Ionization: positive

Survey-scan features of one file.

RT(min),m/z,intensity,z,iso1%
10.61,544.338,8.3e3,-,-
10.61,373.271,7.5e3,-,-
10.61,399.977,6.7e3,-,-
10.61,583.506,6.5e3,-,-
10.61,492.343,6.5e3,-,-
10.61,762.036,6.4e3,-,-
10.61,360.220,6.1e3,-,-
10.61,484.285,4.0e3,-,-
10.61,343.288,2.9e4,2,43
10.61,404.786,2.5e4,2,54
10.61,577.519,2.2e4,1,44
10.61,381.742,2.2e4,2,45
10.61,603.533,2.2e4,1,42
10.61,380.266,1.9e4,-,-
10.61,364.259,1.9e4,-,-
10.61,753.543,1.9e4,-,-
10.61,689.559,1.8e4,1,48
10.61,390.767,1.6e4,-,-
10.61,717.587,1.5e4,-,-
10.61,575.502,1.3e4,-,-
10.61,143.980,1.0e4,-,-
10.61,701.548,9.6e3,-,-
10.61,625.517,9.4e3,-,-
10.61,417.794,9.1e3,2,74
10.61,404.274,8.6e3,-,-
10.61,379.762,7.9e3,-,-
10.61,422.230,7.9e3,-,-
10.61,417.289,7.7e3,-,-
10.61,629.549,7.5e3,-,-
10.61,548.406,7.3e3,-,-
10.61,437.786,6.5e3,-,-
10.61,396.780,5.8e3,-,-
10.61,450.735,5.8e3,-,-
10.61,370.745,5.8e3,-,-
10.61,360.846,5.0e3,-,-
10.61,421.735,4.7e3,-,-
10.62,100.955,2.1e4,-,-
10.62,627.534,1.9e4,1,43
10.62,379.252,1.4e4,-,-
10.62,242.913,1.2e4,-,-
